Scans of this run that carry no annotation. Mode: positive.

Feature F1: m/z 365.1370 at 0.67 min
89.078 12
105.033 8
127.067 7
129.065 9
137.080 10
147.046 11
169.106 9
169.135 11
181.004 9
185.165 7
208.095 7
209.963 7
234.065 7
242.155 10
243.095 10
245.077 9
249.099 7
278.123 8
283.087 9
293.163 9
301.028 9
304.091 10
320.094 8
329.158 7
339.201 10
341.860 9
346.206 7
365.132 100

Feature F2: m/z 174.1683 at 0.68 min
85.066 6
114.090 6
132.001 5
150.014 8
156.138 100
174.167 22

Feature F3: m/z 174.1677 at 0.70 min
85.067 9
114.091 7
150.013 6
156.110 5
156.138 100
157.141 16
174.166 25

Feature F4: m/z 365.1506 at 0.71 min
100.061 63
133.054 53
168.084 100
170.089 76
173.133 74
179.059 47
184.004 84
201.010 55
221.058 58
225.088 74
241.047 71
258.065 53
261.962 79
293.162 71
300.989 66
305.028 76
306.041 95
309.136 63
313.031 68
319.162 47
331.213 42
337.210 87
339.225 74
340.939 63
343.020 63
347.188 68
355.212 63
361.979 50

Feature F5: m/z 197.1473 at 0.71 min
95.060 100
111.053 5
112.086 75
113.086 7
178.134 27
179.015 7
179.082 4
197.147 34

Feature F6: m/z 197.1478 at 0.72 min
85.067 6
95.060 73
112.086 100
178.134 33
197.148 42

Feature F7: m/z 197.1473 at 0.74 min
95.060 100
96.065 7
112.086 88
113.083 5
174.973 5
178.133 24
179.138 6
197.147 33

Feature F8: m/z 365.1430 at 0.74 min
128.071 57
140.996 37
162.997 41
188.022 59
196.151 92
234.105 49
236.992 41
243.946 49
245.012 45
250.939 57
265.103 55
270.923 73
275.155 100
276.152 37
281.966 41
283.727 35
289.006 57
305.276 43
306.921 59
307.090 41
315.173 51
319.192 37
320.196 39
321.144 65
337.212 51
339.944 51
349.200 37
363.178 71

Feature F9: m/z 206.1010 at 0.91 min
105.033 5
118.064 5
128.118 5
144.085 14
146.061 45
159.089 12
163.978 5
164.024 5
170.055 6
185.023 4
188.070 100
189.071 24

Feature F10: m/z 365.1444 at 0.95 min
85.101 50
125.068 50
159.077 50
160.991 63
175.036 43
216.068 56
220.053 48
228.935 43
244.050 52
263.005 100
275.150 70
280.950 63
284.052 50
295.937 43
304.170 41
304.862 46
308.966 72
313.210 52
321.198 56
322.874 41
323.040 37
323.218 39
335.220 50
348.166 43
351.275 50
356.082 43
361.005 63
363.181 39

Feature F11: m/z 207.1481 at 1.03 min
84.962 8
105.035 25
105.082 6
125.980 11
142.965 9
147.064 7
148.090 6
160.041 5
161.037 8
165.113 12
169.991 6
181.034 6
189.075 31
190.073 6
190.126 44
195.047 19
203.015 9
204.050 11
207.150 100

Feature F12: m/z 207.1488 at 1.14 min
77.041 6
91.055 15
105.037 12
111.968 9
121.103 8
122.062 12
125.985 10
127.010 11
137.096 8
141.075 13
143.994 8
147.120 19
148.035 10
165.117 11
174.052 11
184.955 6
190.125 100
191.121 6
195.059 17
196.994 6
200.994 7
207.151 95

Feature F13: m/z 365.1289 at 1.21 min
85.103 34
158.104 34
174.008 24
175.127 29
178.906 26
179.003 30
181.013 45
182.986 34
201.018 34
221.008 30
225.000 21
237.959 21
239.248 38
240.100 30
243.125 38
262.017 20
266.066 41
271.115 30
274.908 29
275.151 100
279.054 23
303.178 31
311.180 26
316.999 29
319.160 23
339.207 28
346.208 29
351.219 30

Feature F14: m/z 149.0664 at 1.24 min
86.036 31
105.034 100
106.025 21
124.975 25
127.009 31
130.008 39
132.005 48
137.925 39
138.043 20

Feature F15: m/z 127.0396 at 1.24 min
84.947 5
84.964 23
102.968 14
108.014 11
108.042 11
120.982 8
127.040 100

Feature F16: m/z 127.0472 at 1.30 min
80.052 21
84.958 100
99.020 16
100.075 22
102.972 15
109.031 18

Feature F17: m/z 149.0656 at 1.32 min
90.976 26
105.032 100
108.985 19
130.002 27
131.992 29
135.041 18

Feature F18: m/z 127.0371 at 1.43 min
82.063 6
84.961 49
98.957 5
102.974 6
108.025 8
108.056 4
109.063 8
127.039 100

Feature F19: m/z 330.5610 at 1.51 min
105.034 7
144.045 5
149.060 100
162.056 63
163.059 15
172.015 4
190.050 29
191.064 6
192.033 10
202.014 6
208.059 19
209.065 4
210.045 15
218.016 6
220.026 4
228.057 4
236.034 8
238.039 10
246.007 9
254.031 9
256.048 9
264.020 10
282.028 56
283.026 6
300.039 12

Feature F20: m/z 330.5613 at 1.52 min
149.059 75
162.055 100
163.058 14
190.050 30
208.060 43
210.045 4
220.029 20
228.054 7
236.036 13
238.038 12
246.004 4
254.028 7
256.048 16
264.019 15
273.026 6
282.028 68
300.040 29

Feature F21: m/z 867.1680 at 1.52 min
202.022 4
238.041 5
246.012 9
264.019 24
282.028 57
300.042 16
453.062 100
454.065 26
471.072 42
472.074 12
556.592 4
660.116 38
661.115 13

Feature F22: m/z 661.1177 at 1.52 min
162.056 17
174.016 4
192.035 5
202.018 7
208.062 26
246.010 14
252.024 5
256.050 7
257.049 5
259.032 4
264.020 25
273.023 13
282.029 80
283.033 13
300.046 17
359.042 5
453.004 5
453.062 100
454.067 23
459.081 6
471.070 54
472.068 11
473.074 5

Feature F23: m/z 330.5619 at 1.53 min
134.061 4
149.023 5
149.059 69
150.063 11
162.026 6
162.055 100
163.060 9
190.007 4
190.051 39
192.034 5
202.022 6
208.036 10
208.059 48
210.047 7
220.035 6
228.051 7
229.156 4
236.034 9
238.042 15
246.053 5
254.035 6
256.049 20
264.018 23
273.027 4
281.990 5
282.029 67
283.029 4
300.041 34

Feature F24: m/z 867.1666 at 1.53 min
192.033 4
238.037 6
246.007 6
254.039 5
264.018 36
265.023 5
282.031 52
283.032 11
300.040 8
452.997 7
453.061 100
453.556 5
454.023 5
454.059 18
471.072 54
472.075 13
660.116 34
661.117 13
662.113 7

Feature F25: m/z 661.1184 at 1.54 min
162.054 16
190.051 7
192.035 10
202.016 11
208.063 17
220.026 14
236.024 8
238.039 7
246.009 11
252.023 11
256.044 4
264.019 32
273.024 17
281.969 6
282.029 58
300.041 17
368.042 6
453.063 100
454.063 31
471.075 36
472.075 12
509.011 4
622.018 5

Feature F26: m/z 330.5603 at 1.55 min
116.051 5
134.061 5
144.044 8
149.060 96
162.007 8
162.056 100
163.058 9
174.020 5
190.014 5
190.049 41
192.037 6
202.017 7
208.062 73
209.061 8
210.043 9
218.016 6
220.030 11
228.056 6
229.157 5
236.028 5
238.045 10
254.028 5
256.050 16
257.048 4
264.020 18
282.030 72
283.029 17
300.039 15

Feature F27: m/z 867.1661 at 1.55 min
202.017 4
238.038 5
246.009 8
264.018 16
265.020 5
282.028 44
283.034 7
300.038 6
453.060 100
454.064 22
455.051 7
471.071 37
472.068 9
660.111 47
661.113 15

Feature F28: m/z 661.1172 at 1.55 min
162.054 6
192.033 5
200.002 4
202.016 9
208.060 13
210.045 7
238.032 5
246.009 7
252.028 9
254.037 5
256.047 14
264.020 25
273.022 12
282.029 48
283.032 9
300.040 13
359.039 4
453.061 100
454.058 21
455.041 4
471.074 38
472.073 4
590.989 4

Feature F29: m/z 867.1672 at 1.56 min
208.061 5
238.035 5
246.008 12
256.049 5
264.020 25
282.029 48
283.029 8
300.036 7
453.061 100
454.067 21
455.067 7
471.070 41
472.076 10
473.077 8
660.115 59
661.115 15

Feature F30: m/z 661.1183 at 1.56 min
162.056 12
192.034 6
202.017 13
208.058 20
210.044 7
220.031 10
238.035 10
246.009 11
252.026 7
254.040 5
256.047 6
264.013 26
273.024 6
282.029 54
283.029 8
300.035 8
453.061 100
454.068 18
455.062 12
471.070 38
472.073 17

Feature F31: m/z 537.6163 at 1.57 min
162.056 37
190.021 9
190.047 48
192.032 19
202.018 12
208.061 83
209.064 25
220.025 12
236.029 11
238.031 9
254.035 12
256.049 22
258.129 10
264.016 26
282.032 43
283.028 10
331.066 12
332.189 10
338.104 9
340.373 13
352.081 10
382.066 9
388.079 10
453.062 100
454.064 28
471.068 28
472.068 12
475.046 9

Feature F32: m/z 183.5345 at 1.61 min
79.024 11
84.959 6
113.964 12
114.970 13
115.980 9
131.966 8
132.982 8
133.025 6
139.029 10
140.993 9
141.957 10
142.963 8
144.045 13
148.004 10
153.024 30
154.041 6
155.976 11
156.974 6
159.970 36
161.977 6
162.032 100
166.024 7
171.039 29
172.037 8
180.027 14

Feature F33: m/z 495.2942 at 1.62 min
112.107 5
129.136 9
155.117 7
156.118 4
171.110 5
207.051 4
229.208 4
261.024 4
264.019 5
282.028 11
327.048 4
337.003 5
337.109 5
348.020 5
353.061 6
374.001 4
378.027 4
387.952 5
390.051 6
396.968 5
439.008 4
447.505 4
453.053 6
471.068 5
477.772 5
492.930 4
493.282 35
495.297 100

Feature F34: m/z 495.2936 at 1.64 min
121.087 4
155.118 5
156.120 4
159.046 4
169.133 7
178.078 4
220.028 5
229.202 10
232.924 3
245.135 4
264.246 4
265.079 5
266.088 3
287.132 4
341.999 4
355.048 3
363.002 4
388.762 4
388.893 3
391.211 4
405.076 3
435.534 3
452.259 5
452.773 4
453.068 4
478.115 4
493.282 27
495.295 100

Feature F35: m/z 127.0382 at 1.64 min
84.956 12
86.044 4
102.969 11
120.974 4
127.039 100

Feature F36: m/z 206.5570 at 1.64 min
116.051 5
144.045 7
162.056 100
190.051 25

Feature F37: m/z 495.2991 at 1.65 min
129.137 3
130.142 4
138.982 4
151.074 3
155.118 8
169.109 3
179.087 9
203.009 3
214.191 4
229.208 6
230.207 3
244.131 3
253.096 4
264.018 3
265.035 4
277.094 3
305.116 3
337.102 3
337.195 3
351.179 3
423.989 4
438.248 3
455.922 4
460.209 3
466.265 8
478.258 3
493.282 34
495.295 100

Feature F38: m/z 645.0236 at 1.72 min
179.003 91
226.956 50
253.032 84
269.765 62
333.135 50
363.087 100
365.115 59
375.919 66
392.912 75
399.039 75
418.392 59
426.691 75
441.401 78
458.130 59
459.097 75
460.493 75
475.199 66
478.520 62
482.548 59
518.001 50
522.245 69
541.971 100
542.060 59
563.793 59
571.019 56
587.143 56
593.176 53

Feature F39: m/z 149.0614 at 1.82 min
78.990 4
81.069 5
105.033 20
122.023 3
126.022 6
130.006 6
138.032 5
149.060 100

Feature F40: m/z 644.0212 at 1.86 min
191.922 62
218.915 66
227.177 43
244.897 40
289.930 51
319.040 36
339.222 36
378.910 36
380.431 77
391.456 49
394.931 47
403.095 57
421.070 55
429.472 64
461.519 57
488.831 55
512.764 55
528.358 81
567.967 66
574.587 51
582.034 85
597.960 43
598.963 45
602.034 64
608.898 70
619.949 43
641.027 100
641.261 38

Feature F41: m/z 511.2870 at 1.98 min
129.146 13
130.146 8
140.068 8
196.098 9
204.930 9
207.985 7
221.167 7
227.043 7
232.939 11
239.947 7
297.004 7
305.122 7
313.100 7
324.901 11
367.137 8
377.259 7
382.141 7
389.880 9
404.100 8
406.169 7
408.107 9
412.456 9
450.072 11
465.094 7
468.122 7
494.271 15
498.016 8
511.286 100

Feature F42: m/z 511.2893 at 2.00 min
129.137 11
138.037 9
187.107 7
209.030 9
209.093 9
221.129 13
237.888 11
246.933 12
247.081 10
248.984 8
264.105 10
304.868 9
314.997 8
329.209 10
335.082 8
338.139 7
352.034 11
365.134 8
366.129 9
367.004 8
377.088 8
383.147 9
411.056 11
426.819 9
437.201 8
460.206 8
501.711 9
511.294 100

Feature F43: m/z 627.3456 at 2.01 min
125.993 6
130.025 6
130.045 6
149.061 6
155.037 6
155.080 9
173.049 6
229.921 8
240.937 6
254.151 7
262.013 8
266.931 6
268.927 8
310.943 9
337.099 6
391.455 6
396.264 10
404.944 6
411.340 6
445.887 9
457.236 9
516.985 7
541.012 6
548.882 6
583.074 7
624.033 100
624.271 6
625.037 17

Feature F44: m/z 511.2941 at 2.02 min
84.082 7
126.052 6
129.137 14
167.122 6
186.932 5
188.040 5
189.006 5
206.115 6
223.075 5
233.078 6
239.070 6
257.970 4
266.124 7
296.096 4
297.100 6
325.087 5
337.104 7
383.956 6
391.981 6
394.990 6
412.034 5
413.052 5
424.207 5
437.207 19
478.208 5
494.254 15
498.191 5
511.293 100

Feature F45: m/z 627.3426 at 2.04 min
118.091 17
146.057 10
212.105 14
220.152 9
237.009 9
240.104 13
254.151 13
269.936 9
287.944 9
293.059 9
311.172 29
313.160 9
319.153 9
333.955 9
344.872 13
345.414 11
396.265 9
434.141 10
478.007 22
513.610 10
531.707 11
534.119 10
557.540 9
621.492 16
623.022 17
624.040 100
625.039 32
627.341 40

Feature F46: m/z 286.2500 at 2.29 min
97.060 8
100.076 14
136.073 5
156.139 66
157.143 20
162.972 8
165.102 7
167.026 7
172.954 7
173.014 8
176.023 7
176.138 7
181.024 7
186.946 8
190.778 5
191.024 5
204.892 10
210.065 6
211.104 8
214.985 6
226.153 11
233.074 9
244.084 8
249.275 11
254.083 5
270.844 6
276.924 7
286.250 100

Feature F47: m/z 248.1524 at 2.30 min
84.081 5
112.113 13
113.072 5
119.049 9
120.055 5
129.137 9
155.117 39
163.039 4
182.072 6
210.068 4
212.174 6
225.091 100
226.094 16
227.147 8
229.202 34
230.205 5
239.108 4
240.141 8
248.153 82

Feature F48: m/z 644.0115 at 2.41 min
101.050 10
140.922 8
177.055 10
195.958 9
229.942 8
271.120 10
297.015 8
327.163 8
330.939 13
331.171 10
347.079 8
365.984 10
373.103 9
377.038 11
399.014 9
406.656 13
416.079 9
418.884 11
449.045 8
470.380 9
473.406 13
479.298 8
495.299 11
503.245 8
507.575 12
558.608 9
601.990 11
644.014 100

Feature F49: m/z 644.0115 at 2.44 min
285.072 6
297.161 6
314.203 11
319.085 6
337.102 12
338.114 6
344.806 5
359.176 5
361.117 7
416.504 6
440.934 5
468.556 9
486.572 7
489.491 8
495.133 6
503.111 7
531.986 6
534.601 6
537.211 8
545.645 6
550.109 6
565.422 7
567.129 6
572.916 7
586.966 6
641.257 8
641.779 7
644.011 100

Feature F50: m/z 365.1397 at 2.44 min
126.067 7
131.092 6
149.010 7
156.078 9
174.057 12
179.013 8
180.981 8
183.086 9
189.050 10
192.943 7
199.081 7
225.092 7
241.174 8
242.098 8
245.057 8
265.140 11
279.972 9
291.132 11
292.134 11
301.156 9
318.937 7
322.945 6
326.976 9
337.202 12
348.172 7
354.748 7
355.019 6
365.137 100

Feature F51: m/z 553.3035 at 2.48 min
100.078 9
151.008 6
217.113 7
230.080 6
245.240 7
267.067 6
290.960 6
296.060 5
309.050 6
314.029 6
337.054 5
337.108 13
338.108 8
347.061 8
356.171 6
358.157 5
365.150 5
383.012 5
388.837 7
394.849 5
422.304 5
422.958 8
437.205 13
449.490 7
451.288 6
457.026 6
535.396 6
553.302 100

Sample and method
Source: Homo sapiens
Acquired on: impact
Clinical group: healthy
Material: feces
Method: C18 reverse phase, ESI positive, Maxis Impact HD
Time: day 24
Extract: ethanol-water (9:1)
Title: Malawi Legume Study
